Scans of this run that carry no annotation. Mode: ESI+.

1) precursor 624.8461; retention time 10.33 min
102.0916 = 44, 135.0010 = 62, 147.9971 = 44, 149.0160 = 45, 158.9639 = 275, 200.9536 = 116, 216.9209 = 420, 226.9507 = 633, 236.9057 = 49, 282.9725 = 44, 329.9590 = 44, 331.9594 = 60, 340.3601 = 80, 352.8582 = 50, 393.9650 = 91, 394.9801 = 89, 413.9711 = 103, 415.9514 = 99, 476.0034 = 78, 477.9858 = 111, 498.8064 = 45, 539.9871 = 191, 557.9736 = 44, 558.0042 = 72, 621.1210 = 60, 622.0211 = 999, 623.0297 = 266

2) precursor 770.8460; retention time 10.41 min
158.9619 = 265, 226.9505 = 999, 227.9574 = 47, 294.9412 = 118, 362.9246 = 130, 430.9054 = 42

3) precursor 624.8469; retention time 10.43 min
158.9648 = 334, 200.9465 = 154, 216.9249 = 325, 218.9052 = 92, 226.9502 = 508, 270.9843 = 50, 291.9344 = 46, 299.1226 = 77, 305.9607 = 73, 309.9417 = 50, 311.2849 = 68, 311.9587 = 47, 312.1391 = 56, 351.9858 = 48, 352.8943 = 57, 359.0389 = 55, 455.9583 = 66, 477.9188 = 47, 477.9651 = 59, 540.0021 = 296, 557.9475 = 52, 557.9824 = 47, 621.8280 = 98, 621.8988 = 51, 622.0291 = 999, 623.0212 = 157

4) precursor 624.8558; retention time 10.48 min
135.0062 = 92, 158.9306 = 63, 158.9632 = 173, 200.9543 = 152, 216.9247 = 325, 217.0816 = 64, 218.9113 = 125, 222.9824 = 50, 226.9218 = 106, 226.9531 = 497, 227.9457 = 75, 228.9873 = 55, 252.9656 = 68, 253.1804 = 53, 284.9888 = 49, 311.2895 = 49, 340.3591 = 58, 351.9623 = 87, 353.8206 = 51, 393.9533 = 60, 457.9836 = 64, 477.9890 = 52, 540.0056 = 198, 558.0236 = 81, 621.7848 = 57, 621.8516 = 75, 621.9401 = 98, 622.0322 = 999, 622.9509 = 52, 623.0384 = 157

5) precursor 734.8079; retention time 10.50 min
135.0017 = 51, 158.9644 = 197, 200.9548 = 106, 226.9022 = 67, 226.9523 = 999, 227.9573 = 107, 243.9435 = 44, 256.9011 = 36, 270.9731 = 56, 294.9301 = 45, 324.9054 = 115, 326.9087 = 36, 362.9226 = 37, 374.2265 = 36, 430.9240 = 39, 601.5895 = 46, 674.5142 = 41, 691.5043 = 43, 732.6584 = 47

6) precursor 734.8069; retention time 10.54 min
135.0012 = 66, 158.9628 = 362, 160.0340 = 46, 184.0673 = 51, 192.9133 = 49, 192.9468 = 45, 200.9457 = 111, 202.0227 = 45, 202.9931 = 53, 226.8724 = 44, 226.9505 = 999, 227.9517 = 74, 228.9483 = 57, 256.9068 = 58, 269.9862 = 44, 270.9780 = 107, 274.9248 = 79, 294.9333 = 109, 301.1906 = 51, 324.8885 = 45, 325.1955 = 44, 392.8837 = 63, 430.9145 = 53, 460.8798 = 49

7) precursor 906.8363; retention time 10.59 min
158.9628 = 110, 165.0117 = 31, 226.8663 = 37, 226.8976 = 44, 226.9532 = 999, 227.9532 = 35, 228.9558 = 41, 239.0955 = 37, 294.9408 = 172, 301.0468 = 31, 336.9265 = 41, 356.0698 = 43, 362.9265 = 351, 419.0052 = 31, 430.9230 = 258, 431.9174 = 52, 432.9009 = 42, 498.9044 = 57, 566.8750 = 41, 903.7425 = 38, 904.7961 = 32

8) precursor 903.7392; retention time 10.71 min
158.9665 = 108, 167.0523 = 48, 176.0670 = 59, 200.9464 = 72, 226.9175 = 146, 226.9531 = 999, 294.8774 = 45, 294.9324 = 112, 294.9847 = 45, 362.9242 = 276, 364.9203 = 46, 422.8858 = 47, 430.9052 = 174, 450.7668 = 43, 464.2044 = 45, 498.8799 = 86, 623.4738 = 49, 624.4994 = 70, 836.6774 = 53, 903.7508 = 236

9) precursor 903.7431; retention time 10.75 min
158.9614 = 70, 190.9146 = 52, 218.9015 = 83, 226.9483 = 999, 227.9435 = 82, 243.9444 = 69, 254.9578 = 50, 294.9365 = 155, 296.0704 = 48, 324.9464 = 50, 362.8792 = 91, 362.9256 = 449, 430.9085 = 250, 461.1444 = 48, 498.8171 = 48, 498.8991 = 95, 566.8525 = 48, 566.9213 = 66, 574.9929 = 52, 601.5214 = 50, 602.4985 = 94, 903.7440 = 305

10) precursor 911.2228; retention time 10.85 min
149.0443 = 59, 161.9929 = 32, 167.0038 = 32, 167.0377 = 44, 167.0560 = 108, 200.9487 = 45, 225.0407 = 72, 226.0411 = 59, 226.9498 = 329, 239.0531 = 46, 239.0957 = 175, 240.1007 = 48, 241.0898 = 44, 270.9327 = 34, 285.0126 = 32, 294.9182 = 59, 297.9656 = 32, 299.0620 = 132, 300.0553 = 76, 314.1141 = 33, 355.0589 = 156, 356.0717 = 112, 357.0720 = 123, 359.0236 = 227, 360.0082 = 79, 361.0320 = 61, 362.9234 = 149, 417.0410 = 37, 419.9984 = 39, 429.0924 = 99, 430.0964 = 57, 430.9108 = 104, 431.0873 = 74, 434.8792 = 34, 504.8050 = 32, 911.2101 = 999

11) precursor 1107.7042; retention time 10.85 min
158.9653 = 425, 226.8959 = 57, 226.9499 = 999, 227.9644 = 60, 228.9587 = 57, 239.0991 = 63, 294.9372 = 47, 362.9218 = 96, 404.8892 = 49, 430.9152 = 248, 498.8080 = 40, 498.8918 = 120, 566.8839 = 42, 634.9130 = 49, 702.8295 = 51, 903.7252 = 56, 904.7339 = 69, 905.7301 = 45, 1039.0007 = 38

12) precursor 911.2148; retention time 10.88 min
158.9610 = 13, 167.0528 = 21, 225.0184 = 13, 225.0459 = 56, 226.0338 = 16, 226.9490 = 46, 227.0367 = 25, 239.0975 = 111, 240.0937 = 45, 241.0979 = 22, 295.1208 = 18, 299.0625 = 107, 300.0559 = 28, 301.0573 = 33, 302.0576 = 14, 343.0028 = 15, 346.9731 = 13, 355.0648 = 95, 356.0684 = 66, 357.0625 = 66, 358.0570 = 13, 359.0240 = 82, 360.0253 = 52, 361.0256 = 46, 362.0108 = 26, 362.9156 = 18, 415.0321 = 20, 416.0348 = 14, 429.0823 = 39, 430.0840 = 47, 430.9070 = 24, 431.0303 = 18, 431.0841 = 50, 432.0867 = 22, 448.0897 = 13, 911.2149 = 999

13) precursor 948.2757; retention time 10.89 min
158.9555 = 72, 167.0557 = 277, 168.0544 = 72, 221.0870 = 92, 225.0410 = 319, 226.0382 = 103, 239.0909 = 999, 240.0964 = 146, 241.0838 = 77, 270.9751 = 126, 281.0527 = 136, 295.0929 = 83, 299.0558 = 578, 300.0685 = 128, 301.0544 = 78, 303.0154 = 84, 355.0675 = 699, 356.0647 = 327, 357.0719 = 182, 359.0236 = 781, 360.0233 = 191, 361.0270 = 146, 373.0836 = 79, 404.9096 = 72, 406.9555 = 69, 415.0319 = 175, 418.9968 = 84, 429.0264 = 101, 429.0814 = 462, 430.0845 = 276, 431.0828 = 69, 503.0955 = 77, 597.4927 = 100, 877.7221 = 340, 878.7117 = 95, 879.7055 = 79

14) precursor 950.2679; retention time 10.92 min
167.0564 = 366, 168.0562 = 98, 221.0786 = 93, 223.0673 = 74, 225.0087 = 149, 225.0442 = 402, 239.0943 = 988, 240.0900 = 131, 241.0855 = 78, 270.9716 = 113, 285.0119 = 114, 296.1032 = 89, 299.0609 = 840, 300.0606 = 164, 301.0553 = 121, 313.1253 = 92, 341.0026 = 78, 344.9755 = 109, 355.0138 = 152, 355.0684 = 999, 356.0688 = 341, 357.0681 = 270, 358.0695 = 103, 359.0243 = 820, 360.0320 = 177, 361.0262 = 343, 373.0776 = 258, 374.0861 = 71, 415.0392 = 77, 416.0318 = 87, 418.9954 = 99, 420.9934 = 80, 429.0774 = 703, 430.0870 = 249, 431.0879 = 222, 489.0482 = 84

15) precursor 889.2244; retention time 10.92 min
149.0406 = 83, 158.9611 = 69, 167.0556 = 318, 168.0567 = 119, 225.0426 = 276, 226.0502 = 63, 226.9460 = 159, 239.0930 = 699, 240.0732 = 109, 241.0874 = 84, 281.0573 = 91, 285.0037 = 138, 286.0175 = 70, 299.0570 = 516, 300.0527 = 92, 301.0581 = 60, 302.0588 = 59, 303.0211 = 124, 341.0155 = 76, 344.9886 = 72, 354.9836 = 62, 355.0642 = 601, 356.0298 = 97, 356.0724 = 200, 357.0694 = 161, 359.0225 = 999, 360.0266 = 192, 361.0144 = 85, 373.0804 = 57, 375.0750 = 64, 400.9769 = 77, 414.9472 = 58, 419.0010 = 98, 420.9900 = 58, 429.0700 = 278, 430.0739 = 130

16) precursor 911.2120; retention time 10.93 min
167.0527 = 34, 168.0551 = 17, 169.0563 = 12, 207.0398 = 10, 221.0888 = 14, 225.0394 = 27, 226.0438 = 10, 226.9527 = 31, 227.0411 = 12, 239.0937 = 93, 240.0910 = 26, 241.0923 = 19, 285.0104 = 16, 286.0068 = 9, 287.0084 = 12, 295.1034 = 10, 299.0577 = 47, 300.0616 = 41, 301.0553 = 19, 355.0704 = 67, 356.0681 = 50, 357.0723 = 37, 358.0651 = 17, 359.0238 = 51, 360.0290 = 32, 361.0248 = 25, 373.0796 = 9, 415.0395 = 9, 416.0269 = 12, 419.0041 = 9, 429.0846 = 46, 430.0904 = 35, 431.0882 = 47, 432.0843 = 9, 433.0883 = 8, 911.2137 = 999

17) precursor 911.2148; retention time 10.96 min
149.0384 = 12, 167.0551 = 32, 221.0886 = 9, 225.0431 = 47, 226.0476 = 14, 226.9491 = 28, 227.0392 = 12, 239.0946 = 72, 240.0954 = 30, 241.0935 = 24, 295.1042 = 11, 299.0576 = 49, 300.0633 = 40, 301.0619 = 34, 355.0674 = 63, 356.0673 = 46, 357.0652 = 53, 358.0667 = 12, 359.0253 = 55, 360.0260 = 25, 361.0201 = 29, 362.0399 = 11, 362.9206 = 13, 373.0786 = 10, 375.0733 = 9, 415.0347 = 14, 416.0343 = 10, 418.9997 = 12, 429.0373 = 10, 429.0844 = 37, 430.0895 = 46, 430.9205 = 9, 431.0873 = 40, 432.0867 = 13, 433.0872 = 9, 911.2159 = 999

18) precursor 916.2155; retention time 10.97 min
912.2173 = 406, 912.9554 = 34, 913.0142 = 46, 913.2138 = 999, 914.2108 = 643, 916.2063 = 179

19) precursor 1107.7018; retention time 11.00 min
158.9604 = 372, 159.9689 = 34, 226.8995 = 42, 226.9509 = 999, 227.9509 = 77, 270.9817 = 41, 294.9452 = 55, 362.9189 = 47, 423.8847 = 34, 430.8658 = 62, 430.9144 = 161, 498.9050 = 79, 565.8878 = 35, 621.4676 = 37, 634.8723 = 53, 702.8701 = 55, 903.7164 = 95, 904.7634 = 40

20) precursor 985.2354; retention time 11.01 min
167.0574 = 78, 177.1311 = 37, 221.0874 = 45, 225.0399 = 110, 226.9493 = 62, 239.0974 = 148, 241.0905 = 76, 281.0033 = 55, 299.0614 = 163, 299.9909 = 65, 300.0606 = 97, 301.0588 = 51, 305.0183 = 36, 345.9627 = 49, 355.0717 = 111, 356.0645 = 93, 357.0707 = 90, 359.0114 = 48, 359.0450 = 50, 360.0160 = 67, 361.0244 = 37, 362.9305 = 42, 417.0296 = 51, 429.0596 = 59, 430.0859 = 51, 431.0896 = 74, 504.0930 = 34, 505.0862 = 46, 580.9585 = 40, 850.4701 = 36, 851.6104 = 45, 851.6879 = 48, 913.2172 = 56, 914.2184 = 92, 915.1927 = 40, 985.2343 = 999

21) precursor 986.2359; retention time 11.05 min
167.0496 = 27, 225.0381 = 19, 226.0436 = 22, 226.9467 = 51, 239.0870 = 48, 240.0979 = 21, 241.0978 = 34, 285.0042 = 25, 287.9649 = 21, 299.0622 = 116, 300.0594 = 23, 301.0538 = 51, 355.0716 = 73, 356.0659 = 50, 357.0743 = 24, 359.0327 = 40, 360.0306 = 23, 360.9731 = 19, 361.0244 = 21, 362.0229 = 40, 362.9305 = 25, 415.0038 = 19, 415.0403 = 38, 417.0287 = 23, 418.0397 = 20, 429.0945 = 45, 430.9280 = 20, 431.1057 = 44, 504.1061 = 26, 850.6570 = 24, 851.6536 = 22, 852.7094 = 21, 914.1803 = 30, 914.2334 = 18, 915.2239 = 27, 986.2369 = 999

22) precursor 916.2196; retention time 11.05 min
912.0976 = 47, 912.2137 = 522, 913.0060 = 39, 913.2153 = 999, 914.0390 = 39, 914.2136 = 750, 916.2206 = 256

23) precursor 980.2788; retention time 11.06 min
167.0542 = 280, 223.0619 = 126, 225.0454 = 323, 226.9458 = 331, 239.0558 = 295, 239.0945 = 999, 240.0929 = 126, 281.0479 = 144, 285.0117 = 97, 295.0812 = 94, 299.0602 = 789, 300.0627 = 398, 301.0299 = 106, 301.0611 = 149, 344.9712 = 144, 355.0640 = 575, 356.0644 = 171, 357.0694 = 227, 359.0265 = 635, 360.0410 = 257, 361.0213 = 92, 369.1017 = 121, 373.0795 = 228, 415.0485 = 167, 416.0427 = 96, 418.9885 = 103, 429.0866 = 457, 430.0795 = 187, 431.0681 = 99, 503.1021 = 200, 504.0995 = 130, 505.1042 = 101, 911.2179 = 282, 912.2120 = 206, 913.2153 = 285, 914.2101 = 197

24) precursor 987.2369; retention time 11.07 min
226.0335 = 31, 226.9503 = 48, 299.0516 = 76, 301.0584 = 64, 357.0710 = 33, 359.0291 = 30, 361.9875 = 29, 431.0885 = 50, 850.6497 = 35, 985.0039 = 34, 985.2393 = 949, 987.2294 = 999

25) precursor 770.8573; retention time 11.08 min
158.9668 = 172, 226.9510 = 999, 227.9540 = 34, 293.9684 = 32, 294.9420 = 101, 362.9238 = 130, 430.9144 = 40

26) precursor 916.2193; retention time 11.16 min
200.9394 = 51, 216.9228 = 48, 226.9489 = 149, 240.0899 = 45, 299.0522 = 46, 378.9198 = 55, 574.9971 = 35, 850.6735 = 79, 912.0262 = 43, 912.2139 = 561, 912.7238 = 42, 912.9943 = 36, 913.0468 = 65, 913.2047 = 999, 913.9924 = 51, 914.0519 = 45, 914.2155 = 614, 916.2084 = 174

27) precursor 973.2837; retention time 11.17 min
158.9486 = 51, 226.9471 = 999, 292.9572 = 61, 294.9295 = 171, 362.9273 = 474, 404.9582 = 52, 430.9124 = 362, 433.1179 = 56, 480.9052 = 57, 498.8868 = 153, 566.8722 = 60, 601.5197 = 89, 623.5048 = 95, 634.8333 = 65, 634.8662 = 77, 903.6442 = 83, 903.7308 = 323, 904.7468 = 261, 905.7191 = 150

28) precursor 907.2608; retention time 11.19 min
158.9602 = 127, 167.0582 = 187, 169.0463 = 90, 221.0849 = 148, 225.0439 = 333, 226.0414 = 105, 226.9507 = 999, 239.0599 = 85, 239.0948 = 733, 240.0931 = 205, 285.0107 = 139, 294.9426 = 170, 295.0927 = 122, 298.0206 = 85, 299.0583 = 617, 300.0596 = 161, 301.0507 = 102, 355.0692 = 929, 356.0612 = 288, 357.0719 = 140, 359.0235 = 423, 360.0303 = 261, 361.0279 = 119, 362.9171 = 346, 373.0817 = 105, 415.0403 = 140, 418.9941 = 164, 420.9963 = 84, 429.0888 = 649, 430.0825 = 162, 430.9093 = 403, 431.0786 = 121, 498.8976 = 97, 566.8828 = 91, 903.7399 = 110, 904.7180 = 91

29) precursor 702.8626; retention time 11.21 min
158.9621 = 330, 226.8757 = 35, 226.9500 = 999, 294.9242 = 90, 362.9223 = 102, 430.9204 = 40

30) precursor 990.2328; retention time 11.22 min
101.0739 = 59, 158.9685 = 44, 216.9109 = 40, 226.9524 = 235, 361.0146 = 32, 362.9278 = 52, 430.9138 = 56, 903.7383 = 46, 985.2092 = 74, 986.0286 = 55, 986.1140 = 73, 986.2299 = 473, 986.7574 = 31, 986.9868 = 42, 987.2386 = 999, 988.2272 = 690, 988.4918 = 32, 990.2314 = 263

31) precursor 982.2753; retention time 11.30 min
167.0581 = 364, 221.0824 = 191, 225.0403 = 244, 226.9460 = 197, 239.0947 = 495, 240.0953 = 177, 241.0927 = 146, 281.0519 = 168, 284.9890 = 84, 294.9307 = 73, 295.0958 = 86, 296.1110 = 132, 299.0155 = 88, 299.0582 = 999, 300.0039 = 81, 300.0600 = 243, 301.0595 = 143, 354.9992 = 72, 355.0675 = 659, 356.0694 = 230, 357.0703 = 149, 359.0254 = 320, 360.0274 = 80, 361.0099 = 146, 373.0742 = 94, 415.0223 = 231, 416.0243 = 85, 429.0754 = 316, 430.0887 = 205, 431.0768 = 190, 432.0991 = 102, 500.9480 = 90, 503.1016 = 239, 504.0970 = 146, 505.1062 = 99, 911.1936 = 103

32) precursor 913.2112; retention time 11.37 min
158.9336 = 63, 158.9584 = 61, 161.0236 = 61, 226.9481 = 344, 239.0826 = 62, 240.0980 = 63, 241.0734 = 56, 270.9821 = 82, 281.0530 = 57, 301.0573 = 58, 356.0706 = 65, 357.0711 = 57, 359.0300 = 147, 360.0256 = 68, 361.0373 = 84, 362.9108 = 103, 368.9003 = 57, 370.9537 = 57, 431.1007 = 104, 433.9286 = 54, 502.9513 = 66, 504.9348 = 54, 911.0589 = 96, 911.2138 = 999, 913.2026 = 838

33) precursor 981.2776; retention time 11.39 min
149.0450 = 153, 158.9645 = 293, 167.0530 = 315, 168.0527 = 149, 200.9367 = 106, 221.0816 = 331, 225.0422 = 290, 226.0413 = 166, 226.9475 = 358, 239.0892 = 999, 240.0911 = 191, 241.0851 = 133, 281.0505 = 104, 284.9824 = 120, 297.0275 = 108, 299.0601 = 981, 300.0545 = 213, 301.0583 = 198, 302.0585 = 122, 340.9911 = 102, 355.0383 = 179, 355.0702 = 543, 356.0751 = 270, 358.0729 = 104, 359.0331 = 551, 360.0385 = 118, 361.0331 = 131, 415.0380 = 188, 416.0221 = 111, 429.0784 = 379, 430.0686 = 166, 430.0999 = 182, 503.0982 = 130, 504.1065 = 133, 506.1107 = 111, 911.2271 = 169

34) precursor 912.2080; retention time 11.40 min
134.0176 = 57, 149.0353 = 68, 158.9607 = 120, 167.0567 = 87, 200.9386 = 127, 225.0367 = 90, 226.9454 = 482, 227.0311 = 59, 228.9527 = 68, 239.0909 = 147, 270.9914 = 64, 294.9338 = 77, 298.0165 = 69, 299.0242 = 64, 299.0504 = 91, 355.0633 = 84, 356.0586 = 79, 359.0282 = 86, 360.0219 = 70, 361.0209 = 156, 362.0236 = 57, 362.9259 = 117, 377.0851 = 61, 416.0292 = 59, 417.0118 = 95, 429.0786 = 73, 431.0786 = 119, 491.0354 = 72, 845.6464 = 55, 912.2084 = 999

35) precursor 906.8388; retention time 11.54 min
158.9627 = 132, 167.0545 = 187, 168.0508 = 77, 221.0841 = 113, 225.0418 = 133, 226.9504 = 999, 227.9529 = 50, 239.0912 = 324, 240.0885 = 51, 285.0156 = 51, 287.0082 = 56, 294.9372 = 176, 295.0883 = 68, 299.0632 = 229, 300.0684 = 96, 355.0169 = 92, 355.0734 = 362, 356.0596 = 91, 358.9665 = 63, 359.0224 = 256, 360.0272 = 125, 361.0089 = 88, 362.9268 = 430, 373.0786 = 107, 374.0769 = 60, 415.0222 = 76, 429.0859 = 179, 430.0977 = 116, 430.8265 = 64, 430.8641 = 87, 430.9132 = 200, 431.0719 = 55, 431.9195 = 99, 432.0882 = 75, 498.8928 = 95, 904.7302 = 48

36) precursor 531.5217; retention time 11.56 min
95.0808 = 19, 158.9609 = 135, 179.0356 = 17, 226.9529 = 45, 294.9127 = 17, 490.5320 = 28, 529.5498 = 19, 531.5216 = 999

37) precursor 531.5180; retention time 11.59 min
134.9990 = 20, 158.9614 = 108, 167.0550 = 38, 172.9763 = 21, 176.0667 = 24, 226.8962 = 19, 226.9507 = 85, 490.5253 = 90, 491.5336 = 29, 524.8984 = 19, 531.5208 = 999

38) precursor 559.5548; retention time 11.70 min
135.0033 = 89, 149.0512 = 41, 196.9741 = 44, 286.9761 = 68, 349.2422 = 50, 354.9717 = 62, 559.5513 = 999

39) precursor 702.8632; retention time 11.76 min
158.9630 = 460, 226.8901 = 51, 226.9505 = 999, 294.9385 = 106, 362.9233 = 123

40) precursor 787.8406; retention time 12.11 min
148.0062 = 45, 158.9612 = 224, 184.0421 = 43, 184.0718 = 239, 216.9229 = 83, 226.9065 = 88, 226.9505 = 999, 227.9600 = 50, 243.9383 = 280, 244.9533 = 46, 244.9799 = 63, 294.9384 = 100, 308.8840 = 57, 308.9569 = 48, 311.9221 = 79, 311.9901 = 63, 312.0292 = 50, 362.9267 = 163, 379.9174 = 47, 380.9637 = 60, 391.9329 = 48, 420.8731 = 49, 428.9646 = 50, 446.8188 = 46, 581.5339 = 128, 625.4842 = 43

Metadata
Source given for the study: animalia
MS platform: maXis
Preparation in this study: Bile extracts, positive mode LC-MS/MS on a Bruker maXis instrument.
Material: bile
Method: positive mode LC-MS/MS, maXis
Title: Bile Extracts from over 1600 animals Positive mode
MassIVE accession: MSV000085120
